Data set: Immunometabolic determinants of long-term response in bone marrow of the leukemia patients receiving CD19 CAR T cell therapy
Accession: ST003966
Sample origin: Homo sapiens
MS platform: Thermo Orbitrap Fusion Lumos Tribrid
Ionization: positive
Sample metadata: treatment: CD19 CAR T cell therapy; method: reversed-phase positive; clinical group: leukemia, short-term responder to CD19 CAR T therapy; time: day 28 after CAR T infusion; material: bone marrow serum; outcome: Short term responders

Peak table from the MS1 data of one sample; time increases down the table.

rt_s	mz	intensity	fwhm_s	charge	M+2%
99	148.0968	1.3e6	3	-	-
99	248.1493	1.2e6	2	-	-
99	129.0522	1.1e6	2	-	-
99	202.1186	2.0e6	4	1	-
99	192.0689	1.3e6	2	-	-
99	194.1176	1.1e6	5	-	-
99	162.9981	9.6e5	7	-	-
99	118.0650	9.2e5	2	-	-
100	113.0345	3.4e6	2	-	-
100	204.0631	2.1e6	2	-	-
100	121.0647	1.9e6	2	-	-
100	227.9984	1.4e6	3	-	-
100	137.0597	1.1e6	2	-	-
100	267.0589	8.8e5	2	-	-
100	245.0769	8.6e5	3	-	-
100	162.0761	8.0e5	5	-	-
100	152.0318	7.3e5	3	-	-
100	184.0579	6.3e5	3	-	-
100	367.0252	5.7e5	2	-	-
100	288.1896	2.3e6	3	1	-
100	344.1340	5.9e5	3	1	-
101	114.0550	8.0e5	4	-	-
102	137.9869	2.5e6	4	-	-
103	167.9771	3.2e6	14	-	-
103	190.9931	1.8e6	11	1	-
103	217.1047	1.6e6	18	1	-
103	116.0706	1.5e6	3	-	-
103	125.9862	1.2e6	5	-	-
103	173.0785	7.4e5	10	-	-
103	151.0965	5.7e5	32	-	-
104	138.9860	2.2e6	15	-	-
104	128.9507	1.0e6	7	-	-
104	120.0236	6.5e5	20	-	-
104	137.9869	2.6e6	4	1	24
104	141.9586	2.3e6	8	-	-
104	140.9820	1.9e6	8	-	-
104	130.0080	1.4e6	16	-	-
104	162.9981	1.3e6	21	-	-
104	217.9596	7.4e5	10	-	-
105	245.1609	1.3e6	3	1	-
106	171.1128	1.7e6	3	1	-
106	118.0862	1.0e6	4	-	-
106	136.0757	6.6e5	5	-	-
107	126.1365	3.7e6	18	-	-
107	132.1018	1.1e6	2	-	-
107	202.0325	1.6e6	6	-	-
107	196.1783	8.8e5	3	-	-
108	218.0050	9.9e5	5	-	-
108	167.0229	8.4e5	4	-	-
108	491.0171	6.0e5	3	-	-
108	283.0577	4.4e6	3	1	-
108	202.9968	3.5e6	5	-	-
108	420.0742	2.0e6	3	1	-
108	316.0329	1.7e6	3	1	-
108	305.0428	1.3e6	3	-	-
108	244.0234	1.3e6	6	-	-
108	405.1096	1.3e6	3	1	-
108	287.0181	1.3e6	4	1	25
108	267.0802	1.2e6	3	1	18
108	306.0422	1.2e6	3	-	-
108	226.0129	1.1e6	5	-	-
108	287.0796	1.0e6	3	-	-
108	329.0200	8.8e5	4	-	-
108	429.0898	8.5e5	3	1	-
108	201.9905	7.6e5	5	-	-
108	411.0793	6.9e5	3	-	-
108	325.0486	6.7e5	3	-	-
108	202.0006	6.6e5	5	-	-
108	289.0752	6.6e5	3	-	-
108	282.9537	6.0e5	6	-	-
108	321.0536	5.8e5	3	-	-
108	222.9839	5.6e5	5	-	-
109	182.9768	9.8e5	6	-	-
109	299.0302	9.1e5	3	-	-
109	133.1051	1.4e6	2	-	-
109	174.1238	8.9e5	3	-	-
111	113.9636	2.2e6	77	-	-
113	120.0235	6.6e5	4	-	-
114	140.9820	2.0e6	7	-	-
115	138.9860	2.3e6	14	-	-
115	128.9508	1.1e6	11	-	-
115	130.9664	8.2e5	5	-	-
115	125.9862	1.2e6	7	-	-
116	130.0079	1.4e6	4	1	-
116	137.9869	2.7e6	14	-	-
117	139.9872	5.8e5	19	-	-
119	130.9665	8.2e5	14	-	-
120	262.0380	1.3e6	6	1	-
120	132.0656	5.8e5	4	-	-
121	240.0729	7.1e5	5	-	-
121	189.0071	6.6e5	5	-	-
121	142.9818	5.8e5	5	-	-
121	184.9925	3.6e6	5	1	19
121	226.0937	3.1e6	5	1	-
121	152.0567	2.3e6	5	1	-
121	357.0662	2.2e6	3	1	6
121	212.9873	2.2e6	5	1	11
121	299.0243	1.8e6	3	1	6
121	271.0293	1.5e6	3	1	56
121	203.9715	9.2e5	5	-	-
